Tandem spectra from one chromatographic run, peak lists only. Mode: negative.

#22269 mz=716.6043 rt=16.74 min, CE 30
252.7210/16; 267.2332/100; 269.2465/18; 281.2501/16; 325.8575/13

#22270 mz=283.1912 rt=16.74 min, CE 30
239.1640/35; 283.1942/100

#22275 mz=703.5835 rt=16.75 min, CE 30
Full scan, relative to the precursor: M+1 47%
255.2328/100; 255.2650/6; 466.3304/11; 643.5991/8

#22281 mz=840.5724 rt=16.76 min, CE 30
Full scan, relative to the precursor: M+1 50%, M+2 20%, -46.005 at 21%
267.2322/32; 279.2321/5; 283.2639/36; 295.2640/100; 295.3063/5; 296.2697/5; 311.2968/14; 480.3161/5; 635.1320/5; 758.5750/37

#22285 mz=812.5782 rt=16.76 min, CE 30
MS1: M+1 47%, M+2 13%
269.2491/1; 281.2486/100; 282.2520/5; 448.3201/4; 466.3298/9; 730.5761/31; 731.5816/3

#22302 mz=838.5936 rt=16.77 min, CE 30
204.1783/30; 239.1742/28; 281.2499/100; 308.2685/30; 809.3537/32

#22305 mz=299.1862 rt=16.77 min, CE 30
57.0349/45; 59.0139/100; 87.0085/54; 198.1828/35; 217.0047/38; 248.2610/37; 299.1897/95

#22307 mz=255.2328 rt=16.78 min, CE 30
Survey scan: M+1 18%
87.0086/1; 255.2325/100

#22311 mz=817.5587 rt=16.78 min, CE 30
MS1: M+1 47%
281.2484/55; 283.2646/100; 536.1500/8; 757.5323/8; 817.5667/23

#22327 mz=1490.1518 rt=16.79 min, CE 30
192.2148/5; 225.7836/5; 267.2333/100; 268.2381/23; 281.2479/82; 281.2785/7; 282.2532/21; 283.2635/24; 295.2636/44; 296.2688/14; 311.2958/27; 312.2991/5; 466.3305/6; 603.2743/5; 730.5818/23; 731.5812/17; 758.5703/30; 759.5771/41; 881.3301/7; 922.5919/6

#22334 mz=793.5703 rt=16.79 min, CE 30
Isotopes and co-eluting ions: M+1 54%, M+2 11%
108.5642/6; 230.3989/6; 281.2484/100; 325.9137/5; 730.5814/28

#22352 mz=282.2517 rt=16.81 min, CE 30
73.8197/7; 83.0501/9; 85.4328/7; 91.5462/7; 91.5547/7; 147.2197/6; 282.2520/100

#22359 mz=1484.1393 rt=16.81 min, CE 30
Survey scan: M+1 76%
231.9131/1; 281.2115/2; 281.2485/100; 282.2532/5; 448.3236/2; 466.3316/8; 730.5748/36; 730.7310/2; 731.5804/6; 889.8333/2; 1484.1249/4

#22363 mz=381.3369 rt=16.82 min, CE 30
78.4188/12; 110.8652/12; 381.3351/100

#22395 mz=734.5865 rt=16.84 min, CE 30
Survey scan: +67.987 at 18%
237.8511/15; 281.2482/39; 282.2527/100; 283.2536/76; 284.2586/39; 425.4414/15; 469.3470/12; 734.5889/30

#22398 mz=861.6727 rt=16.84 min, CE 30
168.0439/46; 684.7027/15; 801.6459/100; 802.6515/23

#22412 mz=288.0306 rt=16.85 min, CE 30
50.9588/1; 59.0138/100; 185.9628/6; 203.9728/10; 210.0559/1; 227.9728/16; 228.9802/5

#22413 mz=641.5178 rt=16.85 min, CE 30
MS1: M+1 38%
94.9971/100; 137.9231/39; 160.0372/41; 173.0251/58; 411.0038/47

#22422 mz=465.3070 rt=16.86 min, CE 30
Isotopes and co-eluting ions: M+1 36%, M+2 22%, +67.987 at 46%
59.0138/100; 361.2664/15; 405.2850/40

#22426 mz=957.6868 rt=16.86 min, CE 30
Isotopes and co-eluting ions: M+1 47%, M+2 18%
141.0167/100; 168.0435/11; 581.2838/4; 647.8372/4; 801.6501/41; 802.6588/5

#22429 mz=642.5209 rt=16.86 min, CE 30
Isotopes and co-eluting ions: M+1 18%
73.8839/68; 94.9967/100; 101.0354/85; 143.0696/92; 149.9666/72; 500.1990/85

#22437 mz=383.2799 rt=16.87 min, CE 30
62.9842/33; 154.8857/31; 160.1482/32; 197.8158/31; 335.1697/39; 383.2816/100

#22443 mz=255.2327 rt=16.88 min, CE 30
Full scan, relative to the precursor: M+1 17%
173.0457/1; 255.2326/100

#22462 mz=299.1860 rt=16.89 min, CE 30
59.0140/88; 87.0086/51; 115.0305/28; 217.0034/64; 299.1902/100

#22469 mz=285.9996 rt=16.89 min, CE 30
59.0137/100; 131.0748/19; 243.2837/19

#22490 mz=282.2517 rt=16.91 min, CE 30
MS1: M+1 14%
51.1977/7; 51.5357/7; 59.0144/9; 77.7586/6; 107.3659/8; 111.3110/6; 282.2518/100

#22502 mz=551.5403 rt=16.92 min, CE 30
61.9883/18; 551.5408/100

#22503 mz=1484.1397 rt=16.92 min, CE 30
281.2500/100; 357.8803/18; 383.7472/21; 730.5775/52; 1377.3719/24

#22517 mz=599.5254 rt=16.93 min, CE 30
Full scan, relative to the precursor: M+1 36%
64.7379/84; 77.1940/85; 153.1350/81; 172.3437/84; 414.9913/94; 548.0333/100

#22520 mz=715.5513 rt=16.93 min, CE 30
140.0126/2; 267.2323/6; 268.2366/1; 269.2485/100; 270.2518/7; 281.2488/2; 295.7416/1; 446.3039/4; 464.3141/8

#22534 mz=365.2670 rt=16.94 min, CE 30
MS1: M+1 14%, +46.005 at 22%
54.0119/13; 98.8564/13; 118.1324/16; 190.8173/17; 283.2628/100; 365.2707/31

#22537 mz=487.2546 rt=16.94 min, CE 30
58.8428/44; 59.0138/100; 63.2821/39; 75.7487/37; 82.1544/41; 96.6507/39; 99.3719/40; 126.9174/35; 222.4296/42; 228.5635/38; 276.0930/35

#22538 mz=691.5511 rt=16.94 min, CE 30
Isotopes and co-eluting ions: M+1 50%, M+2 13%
87.0085/100; 100.9340/93; 108.9526/73; 158.9756/88; 383.6696/78; 488.2814/76; 581.4180/86

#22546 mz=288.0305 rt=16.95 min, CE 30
56.8953/1; 59.0138/100; 104.0127/1; 185.9630/5; 203.9724/12; 227.9730/16; 228.9799/3

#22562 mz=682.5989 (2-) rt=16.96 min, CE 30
194.9149/2; 254.2511/2; 284.2609/2; 355.3216/2; 380.3534/3; 396.3463/2; 475.4693/1; 574.5652/2; 604.5601/3; 622.5775/100; 623.5815/15; 722.5818/2; 867.8842/2

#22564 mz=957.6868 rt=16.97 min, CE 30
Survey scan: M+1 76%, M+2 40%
127.1094/13; 129.9199/12; 141.0168/100; 255.7646/13; 310.6747/13; 411.3851/12; 565.4341/14; 801.6541/29

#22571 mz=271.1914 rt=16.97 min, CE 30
59.0138/74; 87.0092/53; 183.1026/36; 227.1297/48; 271.1931/100

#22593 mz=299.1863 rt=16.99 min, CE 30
59.0139/59; 87.0088/41; 193.9955/23; 217.0023/100; 299.1894/54

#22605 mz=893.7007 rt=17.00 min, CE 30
188.0235/34; 281.2473/100; 496.4905/31; 571.5056/42; 580.6462/31; 730.5750/51

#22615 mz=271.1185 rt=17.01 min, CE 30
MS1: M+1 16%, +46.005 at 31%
59.0138/35; 87.0087/23; 183.1034/29; 219.1846/19; 229.9290/24; 271.1207/100

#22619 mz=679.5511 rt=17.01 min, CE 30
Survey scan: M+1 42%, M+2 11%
180.8010/91; 237.8187/94; 413.3534/100; 537.0410/80

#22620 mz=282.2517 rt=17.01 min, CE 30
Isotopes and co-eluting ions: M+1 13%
57.0345/10; 99.0446/7; 116.9846/7; 201.0268/9; 282.2514/100

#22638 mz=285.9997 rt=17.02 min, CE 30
59.0138/100; 105.9510/19

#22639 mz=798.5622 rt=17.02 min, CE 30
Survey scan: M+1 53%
267.9242/9; 269.2484/100; 281.2484/54; 309.2804/32; 337.3119/19; 464.3172/11; 527.6468/10; 716.5641/28

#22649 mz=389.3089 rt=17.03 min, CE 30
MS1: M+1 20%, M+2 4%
59.0138/100; 69.6947/2; 69.6996/3; 73.6731/3; 211.9058/3

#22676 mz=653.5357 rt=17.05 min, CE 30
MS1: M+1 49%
80.9281/69; 158.9766/100; 340.2419/71; 387.8112/77; 483.2993/70; 484.7114/63; 496.4286/65

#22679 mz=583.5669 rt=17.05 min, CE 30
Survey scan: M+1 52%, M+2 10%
126.6791/87; 129.6045/91; 175.5611/100; 356.6320/96

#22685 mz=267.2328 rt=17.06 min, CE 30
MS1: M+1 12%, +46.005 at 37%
117.8956/6; 267.2328/100

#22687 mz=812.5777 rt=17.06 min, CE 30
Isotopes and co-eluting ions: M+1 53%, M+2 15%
124.8575/4; 267.2326/100; 268.2368/5; 281.2484/69; 282.2523/9; 295.2653/22; 425.7746/5; 466.3308/8; 480.3480/8; 730.5764/52; 731.5777/5; 797.7994/5

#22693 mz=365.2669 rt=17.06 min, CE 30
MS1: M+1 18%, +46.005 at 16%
59.0140/13; 283.2642/100; 365.2688/12

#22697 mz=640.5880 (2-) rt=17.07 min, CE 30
135.0786/6; 176.6632/5; 278.1473/6; 297.2170/7; 317.2458/6; 342.2771/7; 364.3609/7; 543.0594/12; 580.5674/100; 581.5692/21

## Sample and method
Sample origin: Caenorhabditis elegans
Acquired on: Thermo Orbitrap ID-X Tribrid
Preparation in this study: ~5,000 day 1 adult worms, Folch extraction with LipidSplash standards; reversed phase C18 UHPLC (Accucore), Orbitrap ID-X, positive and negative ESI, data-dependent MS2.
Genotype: osm-8(dr170) mutant
Material: whole worms (day 1 adults)
Method: negative mode lipidomics, C18
Time: day 1 adult
Medium: NGM plates with OP50, 51 mM NaCl
Title: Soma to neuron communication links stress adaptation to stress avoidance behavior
